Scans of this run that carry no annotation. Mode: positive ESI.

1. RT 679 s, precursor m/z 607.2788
	431.1889, 228
	447.2180, 459
	459.2171, 685
	460.2255, 1176
	461.2336, 1242
	462.2364, 411
	473.2327, 319
	505.2233, 584
	515.2443, 247
	519.2361, 433
	547.2691, 10000
	548.2728, 3728
	549.2766, 814
	575.2644, 431
	576.2676, 244
	578.2538, 344
	579.2937, 482

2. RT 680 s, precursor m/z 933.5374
	135.1225, 2730
	199.1184, 2126
	267.1231, 2336
	277.2066, 2940
	313.2712, 4408
	351.2563, 2178
	589.3799, 2309
	589.4714, 4827
	629.2575, 2441
	655.3275, 10000
	681.3413, 2467
	751.5449, 2073

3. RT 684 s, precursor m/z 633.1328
	137.0565, 6169
	167.0575, 5827
	197.0762, 5942
	223.0627, 10000
	224.0678, 4970
	268.9927, 6342
	281.0454, 4400
	281.1316, 5142
	282.0442, 4912
	300.0647, 4912
	301.0236, 7256
	333.2536, 4400
	356.0695, 6626
	359.0181, 5542
	359.0760, 4400
	361.0226, 6511
	631.3701, 4512
	631.4857, 7541

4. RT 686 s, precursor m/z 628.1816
	167.0552, 1031
	223.0630, 5796
	224.0617, 1165
	225.0435, 4089
	266.9990, 1174
	281.0496, 1055
	285.0079, 5698
	286.0078, 1722
	297.0781, 875
	299.0620, 6338
	300.0626, 1597
	301.0566, 1233
	355.0692, 10000
	356.0697, 3894
	357.0678, 1836
	359.0280, 3196
	360.0303, 1002
	371.0997, 1763

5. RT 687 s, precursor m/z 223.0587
	96.9340, 954
	132.9574, 837
	151.0258, 954
	155.9759, 948
	162.8842, 1293
	162.9736, 874
	169.0339, 2622
	189.0223, 627
	190.9991, 8306
	192.0008, 1182
	192.9978, 960
	207.0323, 5952
	208.0281, 1846
	209.0107, 10000
	210.0091, 2167
	214.9804, 622
	215.0114, 622
	215.9842, 585

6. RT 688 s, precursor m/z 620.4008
	125.9897, 439
	269.9405, 421
	287.9478, 482
	289.9421, 605
	290.9277, 394
	331.9522, 933
	351.9590, 744
	353.9561, 535
	393.9712, 2185
	413.9764, 1437
	415.9719, 1461
	455.9874, 1912
	457.9832, 514
	475.9948, 2306
	477.9893, 3438
	540.0063, 10000
	541.0091, 1058
	558.0168, 3096

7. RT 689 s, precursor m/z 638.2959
	184.8889, 728
	459.2175, 814
	460.2091, 679
	513.2281, 983
	535.2855, 781
	545.2558, 10000
	546.2601, 4182
	547.2621, 916
	563.2621, 1903
	573.2535, 4038
	574.2481, 2419
	577.2754, 723
	578.2851, 521
	605.2733, 5308
	606.2759, 3948
	635.1443, 1908
	636.1522, 1610
	638.3006, 2849

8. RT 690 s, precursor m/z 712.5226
	109.0819, 417
	167.8116, 438
	173.1342, 585
	184.0671, 485
	231.2131, 1060
	243.2114, 538
	245.2258, 490
	248.2355, 1498
	260.2369, 10000
	261.2395, 1160
	263.2320, 670
	278.2461, 1798
	279.2502, 601
	284.8119, 443
	291.1943, 443
	514.4614, 517
	532.4689, 754
	599.5146, 791

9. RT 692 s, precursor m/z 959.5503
	102.0853, 742
	184.0693, 760
	405.1262, 907
	520.2769, 806
	681.3419, 10000
	682.3463, 4067
	683.3452, 1173
	797.5281, 1146

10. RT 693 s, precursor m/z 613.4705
	107.0836, 3895
	109.0983, 4623
	121.0999, 3910
	133.0991, 4173
	135.1155, 5567
	145.0994, 3413
	147.1157, 4733
	149.1311, 3819
	159.1149, 6211
	161.1305, 3259
	173.1309, 5252
	187.1472, 3012
	259.2047, 5391
	261.2206, 9034
	335.2583, 10000
	337.2733, 5662
	521.4290, 3063
	595.4727, 6258

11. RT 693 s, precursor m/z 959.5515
	335.2596, 1090
	519.2952, 910
	681.3437, 10000
	682.3499, 3682
	683.3563, 1049
	797.5156, 1377
	798.5093, 667

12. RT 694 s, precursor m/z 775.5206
	131.0851, 660
	133.0997, 854
	135.1156, 941
	145.0992, 986
	147.1155, 839
	149.1318, 717
	159.1150, 927
	171.1137, 690
	173.1295, 910
	243.2102, 737
	259.2064, 1813
	261.2199, 3682
	262.2208, 640
	335.2576, 10000
	336.2613, 2776
	337.2697, 903
	595.4776, 651
	613.4832, 2213

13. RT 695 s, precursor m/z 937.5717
	109.0983, 643
	123.1138, 874
	133.1002, 706
	135.1139, 583
	149.1333, 637
	173.1322, 583
	259.2048, 932
	261.2197, 2715
	262.2245, 703
	335.2574, 10000
	336.2596, 2302
	337.2685, 1044
	387.2563, 728
	479.2964, 587
	595.4796, 675
	613.4769, 712
	614.4901, 706
	757.5256, 1160

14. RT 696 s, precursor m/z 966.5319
	225.0455, 1147
	227.0330, 1089
	243.2107, 1094
	261.2201, 2112
	332.1548, 1240
	335.1504, 3318
	335.2572, 10000
	336.2569, 2832
	337.1478, 2159
	497.3101, 3938
	571.2444, 1777
	659.3597, 2634
	831.4519, 1748
	832.4742, 1342
	833.4485, 1376
	834.4410, 1152
	962.5826, 3394
	963.5867, 1482

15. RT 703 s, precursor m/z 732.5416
	107.0771, 361
	124.9987, 373
	134.9786, 493
	184.0717, 10000
	185.0736, 509
	262.2524, 1974
	263.2455, 381
	273.2545, 513
	280.2631, 2610
	281.2504, 408
	298.2709, 1204
	344.2778, 385
	534.4825, 1418
	535.4947, 478
	552.4952, 2568
	553.4980, 1274
	570.5087, 723
	571.5026, 517

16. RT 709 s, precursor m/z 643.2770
	517.4070, 8764
	585.2747, 10000

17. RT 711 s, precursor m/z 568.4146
	107.0840, 3733
	119.0839, 5527
	133.1001, 6011
	143.0854, 3406
	145.0997, 10000
	147.1156, 3843
	157.1006, 6694
	159.1166, 5220
	169.0993, 3696
	171.1157, 5679
	173.1316, 5376
	175.1481, 3513
	183.1145, 4741
	185.1314, 4248
	195.1179, 3311
	197.1320, 4932
	209.1323, 5757
	211.1480, 5039

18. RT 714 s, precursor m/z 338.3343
	93.0681, 3516
	95.0844, 8721
	97.0635, 6406
	97.1004, 6045
	100.0749, 7007
	107.0839, 7979
	109.0991, 5513
	111.0789, 8677
	111.1157, 3745
	114.0893, 6406
	121.0995, 7915
	125.0943, 3726
	135.1150, 10000
	149.1316, 5229
	163.1472, 3931
	296.3294, 4146
	303.3055, 3308
	338.3393, 6602

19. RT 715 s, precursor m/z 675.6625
	97.0995, 420
	114.0892, 447
	128.1074, 327
	135.1155, 767
	139.1090, 311
	149.1336, 525
	177.1652, 385
	181.1596, 307
	184.0720, 10000
	184.1725, 372
	185.0749, 742
	198.1842, 300
	240.2289, 390
	303.3026, 1479
	321.3146, 2520
	322.3195, 983
	338.3420, 6602
	339.3451, 2142

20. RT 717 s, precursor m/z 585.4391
	109.0982, 4759
	121.0986, 6331
	133.0993, 6810
	135.1156, 7892
	145.1015, 5567
	147.1156, 6673
	149.1306, 4968
	159.1156, 6384
	173.1315, 5772
	187.1469, 4835
	213.1612, 4614
	215.1785, 5455
	259.2043, 4916
	261.2204, 6637
	307.2250, 10000
	335.2566, 7136
	493.4035, 4759
	567.4417, 6412

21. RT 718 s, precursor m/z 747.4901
	109.0989, 1409
	119.0846, 1362
	121.0982, 1809
	131.0847, 1340
	135.1151, 1587
	147.1170, 1453
	149.1315, 1394
	161.1302, 1774
	215.1778, 3416
	231.1722, 1312
	259.2058, 1282
	261.2200, 3926
	307.2267, 10000
	308.2296, 1935
	335.2594, 6758
	336.2605, 1357
	585.4481, 2771
	586.4497, 1327

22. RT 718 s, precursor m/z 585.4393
	109.0989, 6094
	119.0836, 6003
	121.0988, 6397
	133.0991, 9313
	135.1152, 10000
	147.1153, 9505
	149.1312, 6277
	159.1158, 7001
	161.1316, 6245
	173.1311, 7669
	187.1473, 6593
	215.1787, 6896
	233.1892, 5467
	261.2208, 6708
	307.2262, 9698
	335.2567, 8425
	493.4030, 5810
	567.4391, 8768

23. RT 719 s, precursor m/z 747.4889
	107.0842, 1008
	109.0987, 996
	121.0992, 1252
	133.0996, 1445
	135.1155, 1552
	147.1154, 1100
	149.1323, 1282
	159.1170, 1479
	161.1310, 979
	173.1331, 1520
	215.1795, 2150
	233.1892, 1543
	261.2185, 2380
	307.2253, 10000
	308.2298, 2510
	335.2567, 6309
	336.2612, 1670
	585.4521, 2291

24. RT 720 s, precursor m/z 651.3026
	459.2184, 1064
	473.2347, 511
	503.2452, 347
	531.2315, 275
	545.2602, 505
	549.2864, 479
	559.1765, 392
	559.2697, 10000
	560.2127, 272
	560.2738, 3992
	561.2828, 933
	577.2865, 673
	587.2668, 2137
	588.2700, 629
	591.3008, 329
	619.2919, 5376
	620.2947, 1937
	621.2910, 312

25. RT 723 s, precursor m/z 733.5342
	98.9760, 455
	107.0837, 533
	133.1007, 651
	163.1512, 562
	173.1320, 674
	184.0723, 7617
	185.0801, 489
	199.0956, 432
	263.2613, 443
	275.2468, 573
	304.2059, 489
	307.2305, 438
	335.2589, 696
	344.2143, 432
	414.3040, 640
	730.4453, 595
	733.5416, 10000

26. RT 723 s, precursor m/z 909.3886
	188.1053, 603
	283.0155, 975
	305.9820, 1536
	306.9810, 789
	491.2647, 897
	519.3134, 567
	653.2787, 560
	653.3204, 811
	654.3103, 552
	659.3798, 918
	769.4888, 10000
	770.4917, 2705
	771.4902, 1205

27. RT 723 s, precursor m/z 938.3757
	393.2017, 456
	491.2650, 1032
	519.3003, 1169
	657.3593, 1533
	658.3422, 662
	681.3430, 781
	769.4869, 10000
	770.4929, 5635
	771.4958, 1819
	935.4781, 553
	935.5720, 7173
	936.3442, 627
	936.4728, 502
	936.5718, 4556

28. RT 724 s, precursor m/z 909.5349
	283.0139, 2749
	305.9827, 3346
	313.2773, 2309
	363.2446, 1256
	491.2573, 2701
	653.3052, 7223
	654.3160, 3078
	655.3265, 1868
	659.3503, 2827
	747.5081, 2418
	769.4875, 10000
	770.4861, 7839
	771.4962, 2796
	907.4837, 1241
	907.5309, 1241

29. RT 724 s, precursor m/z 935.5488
	179.0714, 510
	306.9777, 652
	311.2555, 536
	312.2572, 749
	333.2361, 562
	335.2629, 620
	491.2649, 1149
	519.2892, 852
	657.3476, 1724
	681.3409, 2149
	682.3395, 833
	769.4853, 10000
	770.4894, 2394
	771.4995, 723
	773.5179, 703

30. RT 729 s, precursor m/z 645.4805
	123.0394, 566
	133.1003, 538
	137.0653, 566
	267.1149, 685
	313.2615, 538
	363.1535, 720
	389.2237, 706
	531.4053, 580
	645.4870, 10000

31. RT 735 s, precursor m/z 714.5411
	184.0727, 574
	191.1794, 323
	245.2290, 719
	250.2549, 1109
	262.2524, 10000
	263.2551, 2595
	272.2590, 535
	280.2621, 780
	504.4714, 468
	505.4801, 382
	516.4807, 1423
	517.4902, 340
	518.4880, 404
	519.4885, 432
	534.4846, 947
	535.5012, 368
	599.5063, 276
	600.5118, 267

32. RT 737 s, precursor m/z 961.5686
	287.1221, 2001
	337.2726, 3175
	338.2740, 2751
	347.0952, 2350
	681.3517, 5853
	682.3461, 4402
	683.3683, 10000
	684.3799, 3650
	737.5602, 2249
	799.5052, 2775

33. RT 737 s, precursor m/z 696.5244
	239.2383, 349
	245.2168, 345
	247.2352, 337
	250.2519, 1516
	254.2439, 384
	262.2535, 10000
	263.2569, 1523
	272.2612, 1129
	273.2547, 310
	280.2588, 1400
	281.2631, 446
	516.4741, 1342
	518.4880, 326
	519.4939, 489
	534.4933, 306
	558.0153, 322
	573.4812, 349
	638.4526, 368

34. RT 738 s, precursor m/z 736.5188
	184.0717, 4887
	482.3077, 10000
	556.4621, 6103

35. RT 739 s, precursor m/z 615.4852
	119.0878, 3482
	121.1001, 5027
	133.0986, 3403
	145.0998, 4329
	147.1170, 4351
	149.1311, 4926
	161.1293, 3016
	173.1264, 3871
	241.1793, 2896
	261.2211, 6093
	263.2368, 2627
	335.2564, 7293
	337.2735, 10000
	338.2796, 3205
	339.2868, 2618
	541.4605, 2767
	597.4899, 5285
	598.4885, 3345

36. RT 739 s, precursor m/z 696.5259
	121.0984, 365
	135.1153, 222
	233.2231, 241
	245.2259, 786
	250.2506, 1131
	262.2523, 10000
	263.2564, 1663
	264.2665, 241
	272.2573, 530
	280.2640, 443
	516.4773, 868
	517.4831, 361
	518.4726, 321
	518.4960, 375
	519.4987, 210
	522.5302, 234
	622.0213, 267

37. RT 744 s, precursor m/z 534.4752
	107.0861, 519
	233.2238, 381
	245.2172, 405
	250.2507, 2064
	262.2527, 10000
	263.2561, 1802
	265.0800, 377
	280.2545, 820
	281.2653, 400
	282.2528, 529
	282.2814, 758
	363.1682, 367
	405.8155, 391
	516.4712, 372

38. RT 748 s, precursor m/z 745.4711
	95.0846, 496
	183.0608, 862
	184.0718, 10000
	185.0723, 479
	215.1888, 561
	237.2279, 585
	262.2593, 792
	263.2374, 768
	311.2589, 662
	425.2294, 532
	491.2625, 5925
	492.2675, 1412
	493.2684, 520
	495.2447, 514
	495.2903, 1441
	550.5184, 1146
	573.4913, 491
	742.5334, 544

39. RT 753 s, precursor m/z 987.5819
	165.0533, 543
	175.1308, 507
	184.8887, 751
	681.3468, 841
	987.5953, 10000

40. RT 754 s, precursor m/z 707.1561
	134.9811, 6501
	184.0717, 10000
	223.0636, 6346
	225.0587, 3308
	285.0134, 3966
	286.0114, 3456
	287.0107, 3225
	299.0630, 7005
	300.0688, 2775
	355.0680, 7663
	356.0687, 4937
	357.0663, 6890
	359.0276, 3746
	361.0248, 3943
	551.3271, 3225
	595.4655, 7738
	596.4690, 2938
	663.4553, 2950

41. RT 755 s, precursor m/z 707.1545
	167.0550, 2882
	223.0637, 5384
	224.0645, 2801
	225.0443, 4775
	285.0092, 5083
	287.0090, 3841
	299.0623, 7160
	300.0630, 3273
	301.0587, 6361
	355.0682, 7516
	356.0697, 5554
	357.0667, 10000
	358.0692, 4094
	359.0274, 3675
	360.0291, 4498
	361.0249, 6578
	431.0890, 2850
	595.4706, 3263

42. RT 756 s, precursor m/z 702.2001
	167.0537, 1191
	184.0735, 6519
	223.0635, 5283
	225.0428, 3013
	281.0486, 1179
	285.0088, 4287
	286.0118, 1055
	297.0829, 1053
	299.0607, 6973
	300.0612, 1597
	341.0173, 1289
	355.0697, 10000
	356.0699, 3401
	357.0672, 1619
	359.0285, 5605
	360.0296, 2163
	371.1001, 1642
	429.0892, 2081

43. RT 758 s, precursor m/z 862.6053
	252.2674, 1101
	253.2736, 207
	256.2629, 272
	264.2686, 10000
	265.2714, 2031
	266.2849, 310
	282.2798, 1415
	283.2800, 233
	490.4974, 430
	502.4966, 588
	503.5021, 237
	504.5097, 204
	520.5073, 3657
	521.5099, 1273
	522.5175, 209
	844.6134, 365

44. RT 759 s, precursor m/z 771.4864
	127.0376, 247
	184.0724, 1408
	203.0498, 509
	217.1947, 315
	235.2037, 242
	309.2384, 890
	310.2445, 273
	335.2602, 487
	336.2612, 300
	471.2956, 402
	491.2642, 1074
	493.2762, 10000
	494.2826, 2305
	495.2805, 475
	519.2943, 4883
	520.2939, 1921
	521.3090, 542
	522.3115, 244

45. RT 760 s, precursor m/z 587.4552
	95.0836, 5947
	107.0840, 4762
	109.0989, 5191
	121.0999, 6326
	133.0983, 6035
	135.1152, 7004
	147.1153, 7326
	159.1176, 4961
	161.1338, 7340
	189.1647, 5160
	205.1928, 4624
	261.2221, 6376
	309.2393, 9887
	335.2573, 7589
	495.4221, 5241
	513.4318, 4943
	558.0143, 5191
	569.4614, 10000

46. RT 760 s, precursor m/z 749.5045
	135.1155, 1371
	147.1160, 986
	159.1130, 867
	161.1311, 1324
	175.1438, 1242
	184.0741, 1411
	217.1927, 867
	233.1873, 1140
	259.2060, 1135
	261.2230, 1078
	309.2415, 10000
	310.2426, 2351
	335.2590, 7109
	336.2565, 1063
	343.2250, 858
	569.4618, 822
	587.4659, 3264
	588.4703, 1191

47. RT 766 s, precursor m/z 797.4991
	97.1002, 912
	134.9801, 860
	184.0737, 7864
	190.9007, 860
	217.1217, 860
	249.1413, 923
	253.1321, 881
	335.2541, 1164
	336.2710, 1499
	497.3100, 808
	498.3076, 975
	519.2940, 10000
	520.2946, 2337

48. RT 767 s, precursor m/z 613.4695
	95.0847, 3902
	109.1006, 3734
	119.0826, 3276
	133.1007, 4536
	145.0998, 3248
	147.1142, 5040
	149.1306, 3122
	159.1174, 5653
	161.1313, 5541
	173.1328, 3852
	187.1460, 4359
	261.2185, 7971
	333.2399, 3192
	335.2540, 10000
	337.2763, 5597
	539.4412, 3923
	595.4683, 3500
	596.4807, 3923

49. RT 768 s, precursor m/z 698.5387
	184.0697, 1633
	193.1939, 294
	245.2236, 212
	250.2513, 771
	256.2626, 512
	262.2521, 10000
	263.2554, 2148
	280.2632, 1187
	281.2682, 250
	500.4808, 473
	518.4944, 908
	519.4974, 452
	680.5417, 356

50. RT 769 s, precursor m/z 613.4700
	95.0838, 2828
	109.1000, 3212
	121.1000, 3327
	133.0989, 3091
	135.1151, 3811
	147.1155, 4477
	159.1166, 2893
	161.1315, 3348
	173.1309, 4059
	187.1459, 2612
	259.2054, 4002
	261.2215, 6909
	333.2427, 2512
	335.2573, 10000
	336.2606, 2647
	337.2732, 3950
	539.4460, 2881
	595.4702, 4997

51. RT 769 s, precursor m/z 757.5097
	95.0837, 834
	107.0822, 814
	121.1013, 787
	133.1001, 555
	135.1160, 1126
	147.1178, 820
	173.1309, 537
	184.0728, 10000
	185.0795, 878
	197.1350, 511
	261.2213, 803
	301.2152, 571
	303.2265, 618
	335.2576, 2585
	336.2550, 513
	351.2300, 450
	369.2440, 751
	757.5209, 569

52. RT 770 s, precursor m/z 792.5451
	95.0845, 417
	109.1030, 500
	119.0833, 378
	121.0985, 407
	133.0996, 612
	135.1153, 862
	147.1170, 417
	163.1471, 539
	184.0714, 724
	243.2108, 386
	259.2067, 1066
	261.2224, 1926
	335.2563, 10000
	336.2617, 2234
	337.2671, 921
	519.2943, 1470
	595.4725, 875
	613.4824, 466

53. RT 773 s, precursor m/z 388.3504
	105.0632, 520
	107.0685, 1924
	122.0947, 10000
	123.1016, 552

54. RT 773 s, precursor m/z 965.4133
	249.1239, 354
	519.2896, 1624
	797.4111, 409
	797.5175, 10000
	798.3908, 299
	798.5191, 4395
	799.5201, 1559

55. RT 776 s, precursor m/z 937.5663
	163.1112, 781
	313.2774, 1344
	314.2774, 1151
	347.1028, 869
	659.3666, 10000
	660.3546, 2036
	681.3478, 5398
	682.3469, 2832
	775.5367, 2342
	777.5323, 740
	797.5144, 2462
	798.5349, 909
	799.5211, 1448
	935.1920, 636

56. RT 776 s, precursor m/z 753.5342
	95.0842, 880
	135.1154, 1375
	145.1041, 687
	175.1514, 765
	184.0712, 1990
	239.2377, 723
	243.2163, 771
	261.2218, 2617
	262.2282, 778
	303.2334, 1157
	313.2230, 1103
	313.2710, 10000
	314.2784, 2454
	335.2570, 7256
	342.2752, 995
	573.4842, 1941
	574.4865, 675
	627.4478, 814

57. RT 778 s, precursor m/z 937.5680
	313.2743, 816
	335.2597, 577
	336.2585, 628
	519.2948, 638
	659.3626, 5620
	660.3639, 1626
	681.3456, 10000
	682.3543, 3033
	683.3522, 634
	775.5360, 2100
	776.5405, 630

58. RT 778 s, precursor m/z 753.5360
	95.0842, 853
	109.0986, 706
	119.0831, 492
	121.1001, 541
	135.1184, 586
	161.1319, 488
	184.0690, 635
	239.2387, 863
	243.2121, 733
	261.2220, 3865
	262.2258, 833
	313.2740, 10000
	314.2765, 2294
	315.2791, 524
	335.2593, 5762
	336.2633, 1144
	573.4885, 1641
	574.4908, 740

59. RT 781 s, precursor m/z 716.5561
	95.0846, 299
	97.0261, 320
	184.0725, 779
	252.2678, 3225
	253.2839, 310
	264.2669, 10000
	265.2695, 1375
	266.2778, 441
	272.2555, 320
	282.2808, 1317
	283.2750, 359
	293.2082, 506
	506.4937, 803
	518.4929, 1653
	519.4922, 717
	520.5152, 472
	536.5081, 1131
	537.5111, 567

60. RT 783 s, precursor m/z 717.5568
	121.1032, 299
	123.0383, 375
	184.0717, 988
	252.2686, 3015
	253.2732, 547
	264.2673, 10000
	265.2728, 2549
	266.2802, 432
	272.2585, 428
	282.2799, 1555
	506.4915, 606
	518.4948, 1780
	519.4982, 1375
	520.5191, 349
	521.5063, 405
	536.4977, 588
	537.5029, 520
	702.4124, 319

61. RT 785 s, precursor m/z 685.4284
	137.1289, 417
	152.0355, 342
	163.1508, 322
	169.0252, 688
	173.1329, 590
	175.1508, 523
	184.0702, 362
	197.0812, 519
	243.2138, 330
	261.2173, 495
	263.2304, 539
	311.2590, 342
	337.2675, 421
	573.4838, 3318
	574.4883, 1289
	575.4880, 448
	647.3763, 405
	685.4330, 10000

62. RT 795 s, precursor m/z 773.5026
	184.0762, 10000
	209.1052, 1916
	277.1795, 5132
	285.8073, 1783
	313.2472, 1695
	313.2824, 1871
	321.2251, 1695
	473.3202, 2026
	493.2757, 3237
	495.2846, 3544
	497.2994, 1783
	519.2830, 2775
	613.4548, 2753

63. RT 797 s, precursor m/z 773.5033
	135.1162, 1492
	184.0718, 4159
	185.0394, 1320
	193.1175, 1113
	203.0486, 794
	243.0855, 1070
	277.1806, 949
	284.8197, 975
	311.2601, 1855
	312.2503, 1199
	335.2665, 993
	473.3081, 880
	493.2810, 1881
	495.2925, 10000
	496.2967, 3373
	497.2931, 975
	519.2946, 5135
	520.2983, 2053

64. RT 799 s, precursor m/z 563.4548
	109.0999, 1212
	121.0991, 2332
	133.0982, 1055
	135.1157, 2700
	145.0995, 1113
	147.1180, 1406
	149.1298, 2261
	159.1169, 919
	173.1320, 1531
	189.1619, 972
	205.1917, 1377
	215.1787, 4258
	216.1837, 1017
	233.1880, 4282
	257.2476, 1180
	307.2244, 5425
	313.2726, 10000
	314.2780, 2012

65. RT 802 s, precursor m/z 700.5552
	183.0403, 435
	184.0712, 2649
	239.2363, 376
	252.2655, 1318
	264.2674, 10000
	265.2733, 1632
	266.2874, 346
	282.2770, 1619
	283.2788, 587
	313.2703, 583
	502.4810, 415
	520.5176, 666
	521.5151, 415
	573.4963, 412
	574.4951, 372
	575.4824, 570
	671.3909, 389
	684.5618, 379

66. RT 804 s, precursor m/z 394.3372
	113.0595, 2587
	134.0958, 8787
	149.0309, 2463
	191.0639, 2493
	322.2493, 10000
	323.2548, 5297
	335.1860, 3303

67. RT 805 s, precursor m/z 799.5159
	101.0589, 1067
	127.0346, 1041
	139.0743, 1259
	151.1464, 1003
	184.0729, 4513
	335.2578, 1157
	337.2655, 1131
	338.2791, 1427
	342.2874, 1157
	519.2962, 8421
	520.2993, 2636
	521.3100, 10000
	522.3162, 1491
	523.3132, 1170
	797.5020, 1787

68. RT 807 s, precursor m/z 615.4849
	95.0834, 7358
	107.0857, 4870
	109.1003, 5043
	121.0992, 6361
	133.1008, 4369
	135.1147, 5037
	149.1291, 3939
	161.1325, 5294
	175.1494, 3846
	187.1489, 5019
	259.2097, 4728
	261.2219, 9604
	335.2573, 10000
	337.2717, 9171
	339.2876, 3453
	523.4492, 4895
	541.4630, 3778
	597.4855, 7976

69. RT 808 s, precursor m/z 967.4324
	269.1843, 292
	407.1363, 292
	499.3256, 312
	519.2900, 844
	521.3162, 775
	522.3076, 351
	799.5302, 10000
	800.4511, 545
	800.5345, 4441
	801.5456, 1087

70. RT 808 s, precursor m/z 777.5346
	105.0687, 1476
	109.1010, 1995
	121.0989, 1403
	135.1156, 1328
	145.0988, 1667
	161.1284, 1328
	173.1328, 1476
	184.0712, 2673
	185.1313, 1334
	243.2129, 1995
	261.2196, 3323
	262.2281, 1322
	263.2404, 1538
	335.2571, 8164
	336.2589, 1661
	337.2704, 10000
	338.2752, 2588
	615.5057, 2952

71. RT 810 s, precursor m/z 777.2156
	167.0552, 1053
	184.0751, 1497
	223.0632, 3232
	224.0662, 914
	225.0414, 2092
	285.0067, 2263
	299.0638, 5664
	300.0638, 1549
	337.2700, 1381
	355.0702, 10000
	356.0728, 3135
	357.0719, 2573
	359.0276, 4414
	360.0271, 1381
	361.0293, 1620
	371.0994, 3586
	372.1035, 1632
	429.0900, 2039

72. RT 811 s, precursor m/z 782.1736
	184.0724, 10000
	185.0755, 531
	223.0634, 298
	225.0580, 272
	285.0073, 218
	301.0581, 248
	355.0710, 327
	356.0695, 446
	357.0676, 537
	358.0684, 297
	361.0233, 251

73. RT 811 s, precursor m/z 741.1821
	147.0634, 1182
	149.0436, 1635
	167.0543, 3831
	221.0824, 1068
	225.0426, 2629
	239.0944, 3787
	281.0507, 2217
	285.0124, 942
	299.0615, 10000
	300.0622, 2693
	301.0612, 1350
	341.0173, 1323
	344.9760, 1599
	355.0680, 2252
	359.0288, 5703
	360.0278, 1377
	361.0257, 999
	415.0368, 2539

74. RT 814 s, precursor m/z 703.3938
	184.0703, 2881
	228.1459, 1565
	483.2310, 834
	497.2823, 1971
	573.4863, 607
	575.5046, 961
	645.3698, 3250
	646.3710, 820
	647.3481, 663
	660.3353, 581
	671.3873, 10000
	672.3880, 3845
	673.3824, 1274
	685.4103, 749
	686.3815, 626
	689.4006, 1300
	690.3965, 611
	701.4263, 682

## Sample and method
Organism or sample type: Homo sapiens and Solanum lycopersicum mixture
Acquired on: maXis
Serum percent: 75
Extract: 70/30 methanol/water, SPE Oasis HLB
Material: mixture of human serum (NIST SRM 1950), human fecal extracts and tomato seedling extract
Project: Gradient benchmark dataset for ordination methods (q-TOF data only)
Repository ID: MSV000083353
